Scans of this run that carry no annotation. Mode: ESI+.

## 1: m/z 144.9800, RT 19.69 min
{"peaks": {"62.929": 16,"85.040": 4,"103.956": 10,"121.966": 100,"144.982": 4}}

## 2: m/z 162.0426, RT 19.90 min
{"peaks": {"90.977": 6,"116.972": 6,"117.980": 4,"121.016": 73,"122.061": 4,"122.072": 4,"139.027": 68,"145.076": 4,"162.043": 100}}

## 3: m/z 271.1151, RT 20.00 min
{"peaks": {"72.972": 5,"135.003": 7,"148.087": 8,"196.990": 6,"230.140": 7,"237.896": 5,"271.114": 100}}

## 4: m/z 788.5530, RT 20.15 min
{"peaks": {"86.097": 17,"125.000": 5,"146.982": 16,"184.073": 100,"185.077": 12,"186.078": 6}}

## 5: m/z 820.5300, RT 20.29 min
{"peaks": {"86.097": 66,"146.982": 24,"162.956": 39,"184.073": 100,"235.188": 5,"255.161": 5,"419.234": 5,"428.276": 4,"467.502": 5,"486.815": 5}}

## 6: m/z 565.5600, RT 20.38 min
{"peaks": {"281.296": 36,"282.278": 94,"299.306": 7,"309.327": 22,"310.310": 100,"311.313": 5,"327.339": 17,"382.221": 5}}

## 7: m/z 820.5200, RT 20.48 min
{"peaks": {"77.022": 5,"84.111": 5,"86.097": 77,"107.954": 7,"146.982": 15,"162.956": 41,"184.073": 100,"185.077": 7,"617.159": 8}}

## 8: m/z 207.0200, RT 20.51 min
{"peaks": {"83.061": 6,"115.964": 100,"124.087": 14,"133.975": 34,"148.087": 13,"149.060": 5,"165.114": 46,"165.991": 6,"166.098": 13,"184.003": 18,"190.098": 10}}

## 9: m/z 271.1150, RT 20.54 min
{"peaks": {"62.059": 5,"154.195": 6,"230.140": 13,"262.209": 7,"271.116": 100}}

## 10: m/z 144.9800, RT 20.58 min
{"peaks": {"62.929": 16,"103.956": 10,"121.966": 100,"144.982": 4}}

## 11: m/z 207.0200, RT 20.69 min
{"peaks": {"73.065": 4,"80.948": 11,"83.061": 12,"115.964": 100,"116.972": 5,"124.087": 14,"133.975": 32,"148.087": 19,"149.060": 5,"149.071": 5,"165.114": 59,"165.991": 10,"166.098": 15,"184.002": 21,"190.098": 12}}

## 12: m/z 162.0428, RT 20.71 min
{"peaks": {"68.891": 4,"90.977": 8,"98.000": 6,"116.971": 5,"117.980": 5,"121.016": 74,"121.076": 4,"122.084": 5,"137.981": 4,"139.027": 86,"162.043": 100}}

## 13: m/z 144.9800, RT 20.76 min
{"peaks": {"62.930": 15,"103.956": 10,"121.966": 100}}

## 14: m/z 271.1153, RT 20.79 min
{"peaks": {"52.983": 5,"124.088": 7,"135.003": 23,"148.087": 10,"158.092": 6,"184.829": 6,"229.286": 6,"230.140": 7,"271.115": 100}}

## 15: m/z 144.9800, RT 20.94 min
{"peaks": {"62.929": 15,"103.956": 11,"121.966": 100}}

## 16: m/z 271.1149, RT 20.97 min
{"peaks": {"135.003": 16,"271.115": 100}}

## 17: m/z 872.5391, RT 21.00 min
{"peaks": {"86.097": 57,"95.086": 5,"146.982": 100,"621.483": 15}}

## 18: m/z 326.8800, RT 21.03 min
{"peaks": {"90.977": 100,"158.964": 16}}

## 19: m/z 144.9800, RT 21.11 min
{"peaks": {"62.930": 15,"103.956": 10,"121.966": 100,"144.982": 4}}

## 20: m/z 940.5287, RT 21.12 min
{"peaks": {"51.916": 5,"59.979": 6,"64.972": 5,"86.096": 55,"144.985": 6,"146.982": 100,"313.273": 13,"479.894": 7,"621.487": 12,"641.267": 7}}

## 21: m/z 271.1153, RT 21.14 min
{"peaks": {"135.003": 25,"162.998": 6,"190.235": 7,"230.141": 9,"271.115": 100}}

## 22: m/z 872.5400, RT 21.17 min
{"peaks": {"57.070": 5,"67.055": 4,"81.070": 5,"86.097": 68,"119.086": 4,"146.982": 100,"158.161": 4,"177.822": 4,"286.085": 4,"621.489": 19}}

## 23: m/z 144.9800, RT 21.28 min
{"peaks": {"62.929": 15,"103.956": 11,"121.966": 100,"144.982": 4}}

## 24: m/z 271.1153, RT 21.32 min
{"peaks": {"135.004": 24,"162.999": 4,"230.140": 6,"271.116": 100}}

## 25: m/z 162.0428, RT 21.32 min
{"peaks": {"56.046": 5,"90.976": 10,"101.863": 5,"121.016": 72,"122.084": 6,"139.027": 93,"145.091": 5,"162.043": 100}}

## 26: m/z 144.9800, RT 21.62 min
{"peaks": {"62.930": 17,"103.956": 12,"121.966": 100}}

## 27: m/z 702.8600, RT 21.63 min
{"peaks": {"90.977": 42,"158.965": 54,"226.952": 100,"268.878": 4,"362.926": 9,"424.994": 5,"611.684": 5,"686.366": 5}}

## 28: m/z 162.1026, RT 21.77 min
{"peaks": {"90.977": 15,"110.089": 3,"121.016": 32,"139.027": 25,"162.102": 100}}

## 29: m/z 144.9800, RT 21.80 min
{"peaks": {"62.930": 16,"103.956": 11,"121.966": 100,"144.982": 4}}

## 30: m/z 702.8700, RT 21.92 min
{"peaks": {"90.977": 60,"158.965": 64,"188.896": 4,"221.120": 4,"226.952": 100,"362.929": 6,"639.901": 4}}

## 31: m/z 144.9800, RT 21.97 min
{"peaks": {"62.930": 16,"103.956": 10,"121.966": 100,"144.982": 4}}

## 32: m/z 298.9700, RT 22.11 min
{"peaks": {"90.977": 34,"162.998": 100,"230.987": 4}}

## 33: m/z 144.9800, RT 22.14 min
{"peaks": {"62.930": 15,"103.956": 11,"121.966": 100,"144.982": 4}}

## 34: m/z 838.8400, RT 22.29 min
{"peaks": {"66.922": 6,"72.922": 6,"90.977": 34,"158.965": 65,"226.952": 100,"315.245": 8,"556.386": 7,"789.004": 8,"830.654": 8}}

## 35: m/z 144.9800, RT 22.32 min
{"peaks": {"62.929": 16,"103.956": 11,"121.966": 100}}

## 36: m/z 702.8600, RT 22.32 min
{"peaks": {"90.977": 50,"158.964": 56,"226.952": 100,"362.927": 11}}

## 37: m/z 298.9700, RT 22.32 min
{"peaks": {"90.977": 41,"135.003": 4,"162.998": 100,"230.987": 4}}

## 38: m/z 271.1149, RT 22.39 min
{"peaks": {"135.003": 31,"162.999": 6,"163.998": 5,"171.906": 5,"191.941": 5,"199.882": 5,"261.779": 5,"271.115": 100}}

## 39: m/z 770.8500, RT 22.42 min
{"peaks": {"90.977": 46,"158.964": 54,"226.930": 7,"226.952": 100,"226.974": 4,"362.928": 18}}

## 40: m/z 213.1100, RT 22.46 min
{"peaks": {"65.924": 2,"94.065": 2,"132.998": 2,"213.114": 100}}

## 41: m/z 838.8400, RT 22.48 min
{"peaks": {"90.977": 37,"158.163": 6,"158.964": 43,"186.095": 5,"226.952": 100,"430.912": 7,"594.392": 5}}

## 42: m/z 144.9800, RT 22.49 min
{"peaks": {"62.929": 15,"103.956": 11,"121.966": 100,"144.982": 4}}

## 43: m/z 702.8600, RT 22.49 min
{"peaks": {"90.977": 50,"158.964": 48,"226.952": 100,"362.928": 9}}

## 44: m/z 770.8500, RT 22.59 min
{"peaks": {"90.977": 45,"158.964": 50,"226.952": 100,"362.926": 14}}

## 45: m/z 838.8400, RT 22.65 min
{"peaks": {"90.977": 35,"158.964": 50,"226.952": 100,"322.813": 5,"362.927": 12,"430.915": 6,"539.715": 6}}

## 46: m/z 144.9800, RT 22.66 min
{"peaks": {"62.930": 17,"103.956": 11,"121.966": 100}}

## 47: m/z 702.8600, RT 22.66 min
{"peaks": {"90.977": 54,"158.964": 54,"226.952": 100,"362.927": 14}}

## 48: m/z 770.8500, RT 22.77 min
{"peaks": {"90.977": 46,"158.964": 62,"226.952": 100,"362.926": 17,"430.916": 5,"683.924": 5}}

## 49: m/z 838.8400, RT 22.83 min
{"peaks": {"90.977": 42,"158.964": 53,"175.867": 4,"226.952": 100,"331.209": 4,"362.925": 9,"430.917": 7,"609.862": 5,"798.982": 6}}

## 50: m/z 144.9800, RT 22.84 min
{"peaks": {"62.929": 16,"103.956": 11,"121.966": 100}}

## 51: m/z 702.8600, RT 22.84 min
{"peaks": {"90.977": 42,"158.964": 55,"226.952": 100,"362.926": 16}}

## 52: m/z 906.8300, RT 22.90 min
{"peaks": {"90.977": 38,"158.965": 45,"216.936": 6,"226.952": 100,"297.033": 6,"326.776": 6,"335.115": 5,"355.390": 6,"362.929": 12,"393.110": 6,"430.914": 6,"519.322": 5,"534.754": 6,"776.986": 6,"784.523": 6}}

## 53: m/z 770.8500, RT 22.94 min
{"peaks": {"90.977": 42,"158.964": 53,"226.952": 100,"362.926": 16}}

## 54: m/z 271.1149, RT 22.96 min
{"peaks": {"59.033": 3,"69.902": 3,"116.085": 3,"135.003": 33,"214.120": 3,"225.109": 4,"271.115": 100}}

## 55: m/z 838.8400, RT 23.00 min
{"peaks": {"90.977": 33,"158.159": 5,"158.964": 54,"226.952": 100,"362.925": 9,"594.546": 4,"751.267": 5,"755.680": 5,"767.304": 5}}

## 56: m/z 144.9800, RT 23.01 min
{"peaks": {"62.930": 16,"103.956": 12,"121.966": 100,"144.982": 4}}

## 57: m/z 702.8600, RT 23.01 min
{"peaks": {"90.977": 46,"158.964": 57,"226.952": 100,"362.927": 13}}

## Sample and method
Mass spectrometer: Q-Exactive plus
Run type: pooled QC
Study: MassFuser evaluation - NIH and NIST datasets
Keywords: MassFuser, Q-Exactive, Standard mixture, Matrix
